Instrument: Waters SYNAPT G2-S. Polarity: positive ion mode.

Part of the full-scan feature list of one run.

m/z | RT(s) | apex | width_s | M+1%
255.232 | 499 | 2.8e2 | 11 | -
504.343 | 500 | 2.1e3 | 5 | -
556.401 | 500 | 7.5e2 | 8 | -
104.108 | 500 | 5.1e2 | 8 | -
972.481 | 500 | 3.6e2 | 10 | -
416.373 | 502 | 1.4e3 | 5 | -
279.232 | 502 | 1.2e3 | 5 | -
378.261 | 502 | 6.8e2 | 4 | -
319.224 | 502 | 4.3e2 | 14 | -
810.426 | 502 | 3.6e2 | 14 | 40
813.450 | 502 | 2.8e2 | 13 | -
358.368 | 503 | 2.2e3 | 6 | 19
485.397 | 503 | 4.0e2 | 4 | -
355.331 | 504 | 3.3e2 | 4 | -
480.337 | 504 | 3.1e2 | 4 | -
349.235 | 504 | 3.0e2 | 8 | -
324.326 | 504 | 2.7e2 | 5 | -
614.446 | 505 | 2.2e3 | 3 | -
369.384 | 505 | 9.6e2 | 3 | -
658.471 | 505 | 9.5e2 | 6 | -
314.342 | 505 | 4.0e2 | 4 | -
540.378 | 505 | 4.0e2 | 6 | -
526.394 | 506 | 2.0e3 | 3 | -
464.313 | 506 | 1.9e3 | 4 | -
571.425 | 506 | 5.3e2 | 3 | -
227.201 | 507 | 4.4e3 | 4 | 16
438.342 | 507 | 5.7e2 | 4 | -
854.581 | 507 | 5.4e2 | 5 | -
371.220 | 507 | 4.4e2 | 6 | -
297.241 | 507 | 2.8e2 | 10 | -
508.376 | 508 | 5.6e3 | 3 | 30
597.083 | 508 | 3.4e3 | 3 | -
613.058 | 508 | 2.3e3 | 3 | -
722.505 | 508 | 2.2e3 | 6 | 62
283.224 | 508 | 2.2e3 | 4 | -
228.232 | 508 | 1.8e3 | 3 | -
575.101 | 508 | 1.8e3 | 4 | -
766.532 | 508 | 1.8e3 | 4 | 50
355.244 | 508 | 8.1e2 | 4 | -
542.424 | 508 | 6.3e2 | 4 | -
678.477 | 509 | 3.4e3 | 4 | 39
722.502 | 509 | 2.8e3 | 7 | 50
686.472 | 509 | 3.4e2 | 7 | -
776.541 | 509 | 3.1e2 | 12 | -
634.451 | 510 | 5.3e3 | 4 | 30
291.229 | 510 | 4.8e2 | 7 | -
401.240 | 510 | 3.8e2 | 7 | -
407.180 | 510 | 2.9e2 | 5 | -
590.426 | 511 | 5.4e3 | 4 | 35
546.398 | 511 | 5.3e3 | 4 | 33
313.213 | 511 | 1.6e3 | 4 | -
529.374 | 511 | 6.1e2 | 3 | -
598.413 | 511 | 4.2e2 | 5 | -
554.389 | 511 | 2.7e2 | 7 | -
502.372 | 512 | 4.1e3 | 4 | 33
458.346 | 512 | 2.0e3 | 4 | 29
331.224 | 512 | 1.7e3 | 4 | 23
441.321 | 512 | 1.4e3 | 7 | -
485.349 | 512 | 1.1e3 | 4 | 21
397.293 | 512 | 1.1e3 | 4 | -
271.154 | 512 | 7.0e2 | 4 | -
227.128 | 512 | 5.8e2 | 5 | -
347.198 | 512 | 4.8e2 | 7 | -
311.294 | 513 | 1.1e3 | 4 | -
375.250 | 513 | 9.2e2 | 5 | -
391.224 | 513 | 8.2e2 | 5 | -
419.274 | 513 | 3.1e2 | 7 | -
566.380 | 514 | 5.6e3 | 7 | 32
602.426 | 514 | 5.6e2 | 5 | -
556.452 | 514 | 3.5e2 | 12 | -
588.360 | 514 | 3.3e2 | 6 | -
369.348 | 515 | 9.3e2 | 7 | -
526.387 | 515 | 6.0e2 | 7 | -
573.404 | 515 | 4.6e2 | 7 | -
449.264 | 515 | 3.5e2 | 12 | -
583.398 | 515 | 2.6e2 | 10 | -
321.238 | 515 | 2.6e2 | 14 | -
776.530 | 515 | 2.5e2 | 26 | -
312.362 | 516 | 6.5e3 | 4 | 22
428.373 | 516 | 8.8e2 | 5 | -
379.129 | 516 | 4.4e2 | 8 | -
551.342 | 516 | 4.1e2 | 7 | -
558.403 | 516 | 3.7e2 | 24 | -
690.477 | 516 | 2.7e2 | 11 | -
400.378 | 518 | 2.0e3 | 5 | -
363.250 | 518 | 1.4e3 | 6 | -
379.223 | 518 | 1.0e3 | 6 | -
282.279 | 518 | 9.0e2 | 8 | -
363.154 | 518 | 8.1e2 | 9 | -
485.353 | 518 | 7.3e2 | 4 | -
304.303 | 518 | 3.4e2 | 9 | -
507.367 | 518 | 3.3e2 | 5 | -
514.378 | 518 | 3.2e2 | 10 | 51
341.172 | 518 | 3.2e2 | 8 | -
555.288 | 518 | 3.0e2 | 13 | -
350.266 | 519 | 1.7e3 | 8 | -
407.328 | 519 | 4.0e2 | 6 | -
445.268 | 519 | 3.9e2 | 6 | -
315.229 | 519 | 3.7e2 | 5 | -
689.484 | 519 | 3.6e2 | 12 | -
